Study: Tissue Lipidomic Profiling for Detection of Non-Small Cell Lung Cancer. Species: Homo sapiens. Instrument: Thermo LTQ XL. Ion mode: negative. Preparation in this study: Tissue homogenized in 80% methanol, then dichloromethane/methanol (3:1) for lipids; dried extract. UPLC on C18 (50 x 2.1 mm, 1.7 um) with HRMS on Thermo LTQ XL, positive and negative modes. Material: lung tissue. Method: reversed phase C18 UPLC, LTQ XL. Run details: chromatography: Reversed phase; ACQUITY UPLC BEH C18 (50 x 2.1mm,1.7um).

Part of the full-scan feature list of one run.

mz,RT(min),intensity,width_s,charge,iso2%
831.504,5.51,1.9e5,18,-,-
657.497,5.51,1.6e5,10,-,-
136.862,5.51,1.6e5,41,-,-
760.492,5.51,1.5e5,16,1,-
146.922,5.51,1.4e5,21,-,-
320.886,5.51,1.4e5,16,-,-
193.876,5.51,1.4e5,16,-,-
338.858,5.51,1.4e5,18,-,-
110.974,5.51,1.4e5,21,-,-
127.880,5.51,1.3e5,18,-,-
250.883,5.51,9.9e4,15,-,-
783.518,5.51,8.5e4,18,-,-
478.355,5.51,7.7e4,23,-,-
330.982,5.51,6.9e4,147,-,-
431.014,5.51,6.4e4,76,-,-
479.014,5.51,5.8e4,79,-,-
716.532,5.53,2.3e5,13,1,-
764.496,5.53,2.0e5,11,1,47
706.503,5.53,1.9e5,15,1,-
531.237,5.53,1.8e5,16,-,-
588.465,5.53,1.6e5,11,-,-
528.238,5.53,1.4e5,13,-,-
657.149,5.53,1.3e5,15,-,-
525.238,5.53,1.2e5,15,-,-
418.309,5.53,1.1e5,15,-,-
326.903,5.53,1.1e5,23,-,-
784.520,5.53,1.0e5,13,-,-
499.002,5.53,8.7e4,42,-,-
180.916,5.53,8.2e4,20,-,-
461.005,5.53,8.1e4,57,-,-
360.991,5.53,7.7e4,148,-,-
298.957,5.53,6.7e4,13,-,-
478.995,5.53,6.2e4,67,-,-
530.989,5.53,5.6e4,65,-,-
897.392,5.56,1.7e5,20,1,70
241.056,5.56,9.9e4,10,-,-
172.988,5.56,9.4e4,28,-,-
139.006,5.56,9.0e4,20,-,-
512.998,5.56,6.8e4,72,-,-
584.997,5.56,6.4e4,11,-,-
165.040,5.59,2.6e5,15,-,-
240.058,5.59,1.4e5,13,-,-
861.413,5.59,1.4e5,15,-,-
149.008,5.59,1.1e5,10,-,-
188.948,5.59,8.6e4,16,-,-
224.027,5.59,8.4e4,11,-,-
448.986,5.59,8.1e4,69,-,-
465.330,5.59,6.9e4,7,-,-
647.352,5.59,6.5e4,8,-,-
772.447,5.62,2.6e5,15,-,-
772.461,5.62,2.0e5,15,-,-
178.903,5.62,1.4e5,18,-,-
308.863,5.62,1.2e5,15,-,-
328.826,5.62,1.1e5,11,-,-
772.426,5.62,1.0e5,11,-,-
745.433,5.62,1.0e5,13,-,-
350.910,5.62,1.0e5,15,-,-
146.960,5.62,9.0e4,16,-,-
596.188,5.62,8.6e4,11,-,-
193.132,5.62,8.0e4,10,-,-
240.910,5.62,6.6e4,16,-,-
249.977,5.62,5.9e4,18,-,-
839.504,5.64,2.7e5,13,-,-
475.359,5.64,2.4e5,13,-,-
144.942,5.64,2.4e5,16,-,-
530.353,5.64,2.1e5,15,-,-
188.932,5.64,2.1e5,20,-,-
591.193,5.64,2.0e5,15,-,-
192.881,5.64,1.9e5,15,-,-
180.972,5.64,1.8e5,20,-,-
116.999,5.64,1.8e5,13,-,-
158.977,5.64,1.7e5,18,-,-
933.548,5.64,1.5e5,11,-,-
529.237,5.64,1.4e5,16,-,-
189.930,5.64,1.4e5,16,-,-
246.969,5.64,1.4e5,13,-,-
511.325,5.64,1.3e5,10,-,-
134.913,5.64,1.3e5,18,-,-
220.970,5.64,1.3e5,18,-,-
814.516,5.64,1.2e5,23,-,-
334.863,5.64,1.2e5,15,-,-
677.208,5.64,1.2e5,10,-,-
530.238,5.64,1.1e5,13,-,-
717.469,5.64,1.1e5,16,-,-
867.542,5.64,1.0e5,8,-,-
124.006,5.64,9.7e4,13,-,-
603.217,5.64,9.5e4,11,-,-
762.508,5.64,9.4e4,11,-,-
377.272,5.64,9.0e4,13,-,-
335.861,5.64,8.6e4,15,-,-
129.974,5.64,6.6e4,13,-,-
489.318,5.67,2.6e5,16,1,-
504.354,5.67,2.3e5,18,-,-
757.503,5.67,1.9e5,15,-,-
840.533,5.67,1.8e5,16,1,66
598.504,5.67,1.7e5,13,-,-
325.184,5.67,1.7e5,15,-,-
731.485,5.67,1.7e5,10,-,-
790.513,5.67,1.7e5,13,1,-
311.168,5.67,1.4e5,16,-,-
723.522,5.67,1.2e5,15,-,-
242.176,5.67,1.1e5,25,-,-
766.538,5.67,1.1e5,13,-,-
387.114,5.67,1.1e5,18,-,-
734.511,5.67,1.1e5,10,-,-
690.508,5.67,1.1e5,12,-,-
540.463,5.67,1.1e5,10,-,-
267.143,5.67,1.0e5,20,-,-
718.478,5.67,9.2e4,8,-,-
565.011,5.67,7.9e4,214,-,-
159.066,5.67,6.8e4,46,-,-
504.374,5.67,6.5e4,18,-,-
732.518,5.70,2.3e5,15,-,-
735.556,5.70,1.6e5,15,-,-
286.976,5.70,7.4e4,193,-,-
486.983,5.70,6.4e4,12,-,-
918.547,5.73,8.2e4,15,-,-
489.355,5.73,8.2e4,15,-,-
868.533,5.73,7.5e4,45,-,-
588.476,5.75,2.3e5,12,1,35
474.286,5.75,2.2e5,35,-,-
530.434,5.75,1.3e5,12,-,-
666.493,5.75,1.2e5,15,-,-
686.477,5.75,9.3e4,26,-,-
469.010,5.75,6.4e4,47,-,-
415.019,5.75,5.0e4,33,-,-
122.035,5.78,6.9e4,165,-,-
231.004,5.78,5.8e4,43,-,-
585.328,5.81,1.6e5,20,1,-
615.495,5.81,1.3e5,10,-,-
122.968,5.81,1.1e5,33,-,-
443.014,5.81,6.2e4,13,-,-
248.979,5.81,5.2e4,8,-,-
474.983,5.81,5.0e4,15,-,-
601.031,5.81,5.0e4,12,-,-
453.017,5.81,4.9e4,13,-,-
759.517,5.84,2.0e5,15,1,-
491.215,5.84,1.3e5,7,-,-
736.517,5.86,1.4e5,13,-,-
419.013,5.86,6.2e4,15,-,-
925.507,5.89,7.4e4,27,-,-
765.573,5.89,6.7e4,30,-,-
516.992,5.89,6.2e4,58,-,-
347.013,5.89,4.5e4,15,-,-
559.473,5.89,4.5e4,23,-,-
957.443,5.92,6.1e4,17,-,-
212.995,5.95,6.5e4,43,-,-
547.020,5.95,5.2e4,48,-,-
894.548,5.97,1.3e5,18,1,-
816.532,5.97,1.2e5,18,1,44
972.491,5.97,7.4e4,13,-,-
541.011,5.97,4.8e4,13,-,-
320.978,6.00,4.9e4,12,-,-
187.941,6.03,2.1e5,40,-,-
521.004,6.03,6.5e4,73,-,-
983.459,6.03,5.8e4,17,-,-
486.983,6.03,5.6e4,10,-,-
409.010,6.03,5.4e4,32,-,-
497.024,6.03,4.5e4,12,-,-
380.980,6.03,4.4e4,13,-,-
281.003,6.03,4.4e4,22,-,-
210.999,6.03,4.3e4,12,-,-
812.546,6.06,2.4e5,17,1,-
732.482,6.06,1.2e5,27,-,-
951.522,6.06,7.7e4,20,-,-
132.055,6.06,5.9e4,65,-,-
152.996,6.06,5.8e4,55,-,-
664.476,6.06,5.1e4,12,-,-
299.919,6.08,7.7e4,28,-,-
530.989,6.08,5.4e4,52,-,-
462.983,6.08,4.8e4,35,-,-
367.019,6.08,4.5e4,30,-,-
551.031,6.08,4.3e4,10,-,-
261.813,6.08,4.1e4,17,-,-
504.992,6.11,5.5e4,56,-,-
528.993,6.11,5.3e4,23,-,-
254.774,6.11,4.9e4,8,-,-
809.516,6.14,2.2e5,42,-,-
266.103,6.14,6.1e4,52,-,-
249.149,6.14,5.4e4,27,-,-
581.004,6.14,5.3e4,18,-,-
586.461,6.14,5.2e4,12,-,-
519.008,6.14,4.3e4,17,-,-
838.560,6.17,8.6e4,22,-,-
392.980,6.17,5.7e4,42,-,-
234.983,6.17,4.3e4,17,-,-
106.040,6.22,7.6e4,505,-,-
249.808,6.22,7.4e4,43,-,-
148.050,6.22,7.3e4,108,-,-
248.979,6.22,6.2e4,98,-,-
219.004,6.22,5.9e4,15,-,-
287.012,6.22,4.8e4,23,-,-
146.907,6.22,4.7e4,12,-,-
321.014,6.22,4.7e4,22,-,-
291.160,6.22,4.7e4,12,-,-
579.008,6.25,6.0e4,37,-,-
144.019,6.25,6.0e4,56,-,-
443.014,6.25,5.3e4,37,-,-
259.813,6.25,5.2e4,15,-,-
325.009,6.25,4.5e4,17,-,-
